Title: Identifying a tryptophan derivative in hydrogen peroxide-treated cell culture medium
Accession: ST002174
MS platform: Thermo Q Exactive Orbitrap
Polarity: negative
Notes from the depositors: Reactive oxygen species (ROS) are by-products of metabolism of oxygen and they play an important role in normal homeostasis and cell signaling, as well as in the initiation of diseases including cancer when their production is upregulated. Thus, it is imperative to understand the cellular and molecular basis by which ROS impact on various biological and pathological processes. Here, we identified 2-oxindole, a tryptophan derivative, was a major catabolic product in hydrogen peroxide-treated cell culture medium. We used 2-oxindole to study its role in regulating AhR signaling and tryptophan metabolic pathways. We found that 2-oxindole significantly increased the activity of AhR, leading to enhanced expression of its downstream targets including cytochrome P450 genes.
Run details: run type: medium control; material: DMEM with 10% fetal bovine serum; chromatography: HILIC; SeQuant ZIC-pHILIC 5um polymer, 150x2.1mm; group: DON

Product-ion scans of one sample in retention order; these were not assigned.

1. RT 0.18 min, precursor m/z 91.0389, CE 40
strong (>30%): 74.990
medium (5-30%): 50.003 59.013 59.966 75.961

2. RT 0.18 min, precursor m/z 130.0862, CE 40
strong (>30%): 61.977 130.086
medium (5-30%): 63.950 74.097

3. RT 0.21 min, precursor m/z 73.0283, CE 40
strong (>30%): 50.199 50.607 51.187 55.599 73.028

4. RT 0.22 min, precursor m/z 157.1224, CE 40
strong (>30%): 157.122
medium (5-30%): 56.012 81.048

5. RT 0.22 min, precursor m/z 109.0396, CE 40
strong (>30%): 67.029 109.040
medium (5-30%): 52.384 53.608 62.678 66.410 69.809 74.821 76.760 81.882 102.400

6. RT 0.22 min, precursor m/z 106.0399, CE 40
strong (>30%): 65.013
medium (5-30%): 53.110 54.363 55.848 56.567 66.931 85.660 88.330 88.386 100.327 102.724

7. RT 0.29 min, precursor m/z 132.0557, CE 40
strong (>30%): 67.029 91.029 101.673 111.338 132.055

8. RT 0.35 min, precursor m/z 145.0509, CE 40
strong (>30%): 78.294 88.385 100.525 118.040
medium (5-30%): 63.015

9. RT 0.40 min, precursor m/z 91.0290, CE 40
strong (>30%): 74.990
medium (5-30%): 50.002 59.966 75.961 91.029

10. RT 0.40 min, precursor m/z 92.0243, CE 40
strong (>30%): 65.013 92.024
medium (5-30%): 50.526 50.922 51.309 56.567 61.123 79.242 80.748

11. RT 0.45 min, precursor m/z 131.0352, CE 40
strong (>30%): 65.013 89.013 131.036
medium (5-30%): 64.066 90.009

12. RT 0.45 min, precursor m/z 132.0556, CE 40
strong (>30%): 65.014 82.585 88.388 107.808

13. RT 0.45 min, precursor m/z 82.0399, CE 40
strong (>30%): 59.127 70.372 82.040

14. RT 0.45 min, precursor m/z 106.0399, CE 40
strong (>30%): 65.013
medium (5-30%): 66.009
weak (<5%): 51.307 56.567 62.679 69.837 78.578 88.384

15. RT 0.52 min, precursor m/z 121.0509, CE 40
strong (>30%): 66.979 82.402 90.664 112.906 115.440 121.051

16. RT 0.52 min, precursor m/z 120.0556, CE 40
strong (>30%): 120.056
medium (5-30%): 58.486 62.678 70.776 77.329 88.388 100.566

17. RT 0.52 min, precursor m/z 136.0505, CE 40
strong (>30%): 51.003 54.993 56.276 59.528 115.451 128.180

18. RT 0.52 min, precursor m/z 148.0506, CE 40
strong (>30%): 51.292 59.938 65.013 72.621 100.518 133.896

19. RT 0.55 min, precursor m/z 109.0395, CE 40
strong (>30%): 57.923 82.631

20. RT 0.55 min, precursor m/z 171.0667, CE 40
strong (>30%): 105.045 144.056 171.067
medium (5-30%): 65.013

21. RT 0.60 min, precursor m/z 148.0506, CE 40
strong (>30%): 54.220 55.516 67.029 83.159 108.056 127.656 144.094

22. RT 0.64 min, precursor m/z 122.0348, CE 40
strong (>30%): 65.002 66.015 74.192 117.452

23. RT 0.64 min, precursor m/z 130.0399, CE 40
strong (>30%): 65.013 130.040
medium (5-30%): 56.346 62.019 88.428

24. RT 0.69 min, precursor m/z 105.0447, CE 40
strong (>30%): 64.018 70.672 105.045
medium (5-30%): 53.844 58.986 62.742 89.170

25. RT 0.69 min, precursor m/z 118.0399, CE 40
strong (>30%): 62.679 65.013 71.381 91.029 100.566

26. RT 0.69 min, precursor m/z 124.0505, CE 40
strong (>30%): 64.983 74.413 82.040 82.047

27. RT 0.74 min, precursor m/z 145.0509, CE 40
strong (>30%): 55.235 67.294 69.837 72.054 100.571 101.004 126.030

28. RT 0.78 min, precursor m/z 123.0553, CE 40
strong (>30%): 61.248 63.049 63.899 81.045 100.566 106.240

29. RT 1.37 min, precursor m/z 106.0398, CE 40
strong (>30%): 106.040
medium (5-30%): 64.018 65.013
weak (<5%): 51.715 60.661 64.812 69.837 73.212 83.267 84.633 90.836

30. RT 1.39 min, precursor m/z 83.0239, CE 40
strong (>30%): 83.024
medium (5-30%): 59.930 61.618 73.621

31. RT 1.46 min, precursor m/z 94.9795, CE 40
strong (>30%): 76.969 94.979
weak (<5%): 50.658 64.032

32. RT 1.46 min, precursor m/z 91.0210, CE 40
strong (>30%): 74.990
medium (5-30%): 50.002 59.966 75.961 91.021

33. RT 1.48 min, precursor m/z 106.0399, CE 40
strong (>30%): 65.013
medium (5-30%): 66.009
weak (<5%): 51.304 56.567 72.740 78.294

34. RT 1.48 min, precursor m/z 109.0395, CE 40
strong (>30%): 67.029
medium (5-30%): 58.029 59.994 77.021 82.029 109.040

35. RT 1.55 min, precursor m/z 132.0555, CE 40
strong (>30%): 67.029 81.045 91.029 105.045 132.056

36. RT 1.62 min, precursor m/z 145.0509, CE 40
strong (>30%): 118.040
medium (5-30%): 66.520 72.549 77.051 77.469 83.895 100.561 134.736

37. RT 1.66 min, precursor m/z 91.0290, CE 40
strong (>30%): 74.990
medium (5-30%): 59.966 75.961 84.100 91.029

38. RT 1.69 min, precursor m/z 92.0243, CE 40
strong (>30%): 65.013 92.024
medium (5-30%): 54.597 77.433 78.294

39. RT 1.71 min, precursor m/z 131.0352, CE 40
strong (>30%): 89.013 131.035
medium (5-30%): 65.013 65.017 65.060 85.085 113.026

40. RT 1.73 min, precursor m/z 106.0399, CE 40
strong (>30%): 65.013
medium (5-30%): 66.009
weak (<5%): 51.982 64.018

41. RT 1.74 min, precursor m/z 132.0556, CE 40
strong (>30%): 65.013 91.029 102.860 106.040

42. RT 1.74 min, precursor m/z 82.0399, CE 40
strong (>30%): 58.432 70.696

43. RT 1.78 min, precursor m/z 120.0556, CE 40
strong (>30%): 55.774 78.295 88.387 107.587

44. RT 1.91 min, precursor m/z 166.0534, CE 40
strong (>30%): 79.956 166.054
medium (5-30%): 62.157 63.604 69.836 72.756 78.295 108.187 128.654 149.231

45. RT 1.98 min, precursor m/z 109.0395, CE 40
strong (>30%): 52.283 53.170 56.929 96.137 101.587

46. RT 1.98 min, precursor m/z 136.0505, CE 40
strong (>30%): 62.678 66.283 67.424 71.053 98.023 126.799

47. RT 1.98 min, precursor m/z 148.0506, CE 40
strong (>30%): 55.315 78.293 79.839 99.937 109.088 117.737 123.569

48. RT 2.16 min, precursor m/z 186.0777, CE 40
strong (>30%): 63.218 69.837 73.145 77.935 121.051 123.860 167.314

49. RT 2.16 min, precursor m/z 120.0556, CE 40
strong (>30%): 120.055
medium (5-30%): 59.146

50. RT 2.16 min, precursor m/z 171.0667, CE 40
strong (>30%): 60.531 103.699 133.887 171.066
medium (5-30%): 56.568

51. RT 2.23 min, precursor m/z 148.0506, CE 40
strong (>30%): 61.180 61.688 67.029 82.308 100.561 108.055 109.039

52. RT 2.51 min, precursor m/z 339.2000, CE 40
strong (>30%): 217.002
medium (5-30%): 73.087 231.106 304.873 339.201

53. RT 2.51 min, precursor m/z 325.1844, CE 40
strong (>30%): 217.212
medium (5-30%): 57.005 157.132 279.342 325.186

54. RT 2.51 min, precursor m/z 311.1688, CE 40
strong (>30%): 129.091 226.265 279.320 311.169

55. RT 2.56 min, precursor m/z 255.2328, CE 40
strong (>30%): 218.274
medium (5-30%): 59.016 85.924 85.949 133.886 157.129 227.213 250.002

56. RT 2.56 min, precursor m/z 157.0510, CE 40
strong (>30%): 65.013 115.029 130.040 157.051
medium (5-30%): 73.973

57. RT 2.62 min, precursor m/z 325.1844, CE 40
strong (>30%): 216.795
medium (5-30%): 53.713 56.558 56.672 83.510 105.369 115.445 151.378 214.367

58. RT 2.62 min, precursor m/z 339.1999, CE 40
strong (>30%): 95.919 168.803 217.763 226.265 248.058

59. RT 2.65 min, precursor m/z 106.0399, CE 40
strong (>30%): 106.040
medium (5-30%): 64.018 65.013
weak (<5%): 94.867

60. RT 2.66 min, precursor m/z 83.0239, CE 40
strong (>30%): 83.024
